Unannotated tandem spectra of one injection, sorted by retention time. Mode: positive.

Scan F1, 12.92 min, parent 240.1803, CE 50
50.421|1000
66.844|714
100.772|799
117.837|763
187.912|866

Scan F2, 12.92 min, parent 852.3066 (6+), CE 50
361.870|746
452.995|781
618.607|744
667.628|753
679.693|718
718.440|800
813.270|727
868.435|728
940.467|727
1008.548|879
1249.450|721
1317.583|770
1400.569|880
1460.219|830
1536.196|721
1605.053|965
1673.651|751
1760.795|838
2117.486|738
2537.892|856
4750.416|980
5051.706|1000

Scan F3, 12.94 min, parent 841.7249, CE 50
430.879|714
435.343|744
436.165|700
473.601|736
488.279|726
532.177|688
565.436|687
610.070|731
639.907|659
644.198|751
650.268|669
654.358|1000
660.119|834
772.453|651
788.004|666
794.136|833

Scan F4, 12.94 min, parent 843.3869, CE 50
108.103|263
110.072|1000
129.103|347
159.819|315
698.658|342

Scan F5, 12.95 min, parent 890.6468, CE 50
492.091|660
613.160|982
622.299|745
654.368|851
713.382|837
767.440|1000
772.425|812
890.646|909

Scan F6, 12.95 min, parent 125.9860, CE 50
64.050|279
84.960|307
108.045|1000

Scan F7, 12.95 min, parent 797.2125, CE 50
400.171|689
406.312|669
476.333|696
487.509|741
494.965|730
521.922|765
524.969|786
570.165|696
588.661|823
600.596|674
637.341|800
667.251|789
691.372|847
701.862|842
709.346|1000
724.363|825
740.805|662

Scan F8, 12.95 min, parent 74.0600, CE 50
46.065|1000
74.060|83

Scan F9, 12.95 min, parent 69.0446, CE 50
65.968|112
69.045|1000

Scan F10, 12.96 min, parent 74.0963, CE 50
46.065|100
74.096|1000

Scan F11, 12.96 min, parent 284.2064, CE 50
54.074|717
73.812|681
84.464|841
112.941|743
168.771|879
228.431|1000

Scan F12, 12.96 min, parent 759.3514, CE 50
84.081|851
86.096|817
110.071|1000
122.084|800
125.024|815
325.151|777
376.427|741
378.275|801
484.291|976
609.754|891

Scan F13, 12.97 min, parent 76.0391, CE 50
42.729|989
48.283|994
49.603|1000

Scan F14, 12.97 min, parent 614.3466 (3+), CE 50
153.418|772
170.478|787
178.245|798
484.019|888
823.797|884
861.312|1000
1234.618|897

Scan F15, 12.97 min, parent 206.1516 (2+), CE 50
56.158|293
84.081|586
91.797|310
144.686|320
161.310|300
182.813|281
206.152|1000
238.682|278
261.146|282

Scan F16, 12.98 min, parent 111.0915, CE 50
70.065|183
111.092|1000

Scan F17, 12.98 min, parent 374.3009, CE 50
56.284|916
57.945|956
68.321|902
163.916|1000

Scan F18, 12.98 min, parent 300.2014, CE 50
102.187|1000
136.504|863

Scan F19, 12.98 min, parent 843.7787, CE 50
110.072|1000
112.952|421
114.153|422
300.328|458

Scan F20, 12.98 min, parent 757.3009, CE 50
110.071|1000
118.927|328
132.500|274
143.413|307
143.631|294
143.645|313
161.305|285
191.278|293
193.715|284
322.727|320

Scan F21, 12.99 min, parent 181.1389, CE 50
61.059|317
74.079|1000
121.088|245
181.139|177

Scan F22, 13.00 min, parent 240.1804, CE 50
60.016|928
64.127|1000
103.799|958

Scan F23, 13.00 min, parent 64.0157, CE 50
41.538|833
41.662|948
41.683|1000
41.995|968
43.232|865
45.742|906
45.991|816
46.806|909
47.063|728
49.165|857
49.749|930
51.321|938
52.459|910
56.348|919
58.225|873
59.102|950
60.677|879
61.419|908
62.184|852

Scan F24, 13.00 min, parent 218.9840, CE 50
57.968|466
92.026|472
136.932|1000
210.049|447

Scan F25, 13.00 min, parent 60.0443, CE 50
42.034|25
43.018|353
53.060|9
60.044|1000

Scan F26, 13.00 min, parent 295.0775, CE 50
50.068|736
54.620|804
61.357|734
61.779|1000
71.184|804
77.829|837
95.520|731
114.181|794
239.147|745

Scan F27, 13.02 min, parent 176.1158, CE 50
60.055|434
61.053|87
70.065|839
71.068|1000
73.085|56
116.071|99
117.074|229
131.101|97
159.096|106

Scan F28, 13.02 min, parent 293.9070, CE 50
87.028|667
93.448|613
270.892|1000

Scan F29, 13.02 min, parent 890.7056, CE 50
465.684|1000
680.279|885
699.642|881

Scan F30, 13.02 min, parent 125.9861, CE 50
51.331|338
63.209|312
64.733|349
108.045|1000

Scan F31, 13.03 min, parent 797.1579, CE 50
510.059|921
613.110|1000

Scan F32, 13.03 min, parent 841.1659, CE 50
740.832|1000

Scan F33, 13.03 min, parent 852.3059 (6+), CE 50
413.337|800
1893.721|1000

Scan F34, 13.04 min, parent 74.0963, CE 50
46.065|114
74.096|1000

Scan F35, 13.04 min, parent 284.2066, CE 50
52.400|982
101.815|995
105.815|867
138.574|1000
168.465|965
224.755|954

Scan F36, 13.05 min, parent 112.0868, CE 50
70.061|138
70.065|1000
109.112|91

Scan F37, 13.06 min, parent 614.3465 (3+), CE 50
209.372|738
228.425|1000
229.916|829
919.504|868
1071.750|834
1130.071|832
1190.625|961

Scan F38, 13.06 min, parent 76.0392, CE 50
40.546|796
41.299|1000
47.703|767
47.729|753
49.148|833
66.881|843

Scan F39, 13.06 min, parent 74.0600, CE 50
46.065|1000
74.060|85

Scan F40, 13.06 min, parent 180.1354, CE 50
61.059|477
73.075|1000
74.079|528
169.988|229
180.136|288

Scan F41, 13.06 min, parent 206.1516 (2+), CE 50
59.750|279
130.105|243
172.798|290
188.494|289
201.366|325
206.153|1000
248.933|297
254.788|364
264.573|317
300.201|280
307.409|312
373.169|277

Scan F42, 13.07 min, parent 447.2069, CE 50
116.874|673
175.120|1000
201.098|667
261.816|708

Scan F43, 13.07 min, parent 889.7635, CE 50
110.071|1000
166.206|480

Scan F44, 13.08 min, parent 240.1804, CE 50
50.535|834
51.541|958
102.351|947
197.122|909
231.369|1000

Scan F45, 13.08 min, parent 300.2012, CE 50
87.028|1000
89.060|934
179.815|957
274.039|985

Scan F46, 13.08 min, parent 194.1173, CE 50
58.065|323
61.070|54
107.049|218
135.044|1000
194.118|492

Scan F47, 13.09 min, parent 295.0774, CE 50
60.337|863
62.579|1000
119.826|885
239.058|717

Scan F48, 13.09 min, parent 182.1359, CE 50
74.079|1000
75.076|389
139.124|428
154.183|289

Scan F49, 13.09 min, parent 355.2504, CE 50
59.782|583
161.463|547
228.432|1000

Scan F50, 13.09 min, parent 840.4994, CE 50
103.390|262
110.072|1000
120.081|303
149.640|286
191.698|310
245.848|301

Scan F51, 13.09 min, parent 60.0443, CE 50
42.034|28
43.018|369
60.044|1000

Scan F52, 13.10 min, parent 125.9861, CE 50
41.864|289
70.218|220
90.248|260
108.045|1000

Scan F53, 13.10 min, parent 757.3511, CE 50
84.081|663
86.096|559
99.337|369
110.072|1000
144.302|367
179.727|432

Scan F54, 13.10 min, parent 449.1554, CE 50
66.116|838
73.543|757
90.378|742
100.949|657
150.419|677
341.044|657
383.989|851
390.581|1000

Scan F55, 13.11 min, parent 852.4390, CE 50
104.952|351
110.072|1000
200.043|396
416.897|419
757.718|384

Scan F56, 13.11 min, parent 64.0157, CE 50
42.477|1000

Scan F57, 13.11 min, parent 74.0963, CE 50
46.065|109
74.096|1000

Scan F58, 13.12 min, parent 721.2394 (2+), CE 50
163.948|701
186.045|696
228.418|1000
748.537|801
761.481|738
1044.438|794

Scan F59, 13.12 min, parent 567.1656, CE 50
60.799|904
66.929|957
90.050|806
94.117|1000
144.212|812
157.314|816
407.592|950

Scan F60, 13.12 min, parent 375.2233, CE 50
84.081|448
88.055|349
100.076|537
117.103|1000
375.224|987

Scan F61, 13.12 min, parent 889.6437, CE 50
129.911|786
315.905|996
646.088|842
702.018|1000

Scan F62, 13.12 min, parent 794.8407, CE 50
94.076|769
154.683|755
205.692|908
228.433|1000
333.236|812

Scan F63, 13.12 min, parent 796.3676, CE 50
84.081|730
90.087|468
110.072|1000
159.092|539
244.266|484
262.326|542

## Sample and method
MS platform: Thermo Orbitrap Exploris 240
Sample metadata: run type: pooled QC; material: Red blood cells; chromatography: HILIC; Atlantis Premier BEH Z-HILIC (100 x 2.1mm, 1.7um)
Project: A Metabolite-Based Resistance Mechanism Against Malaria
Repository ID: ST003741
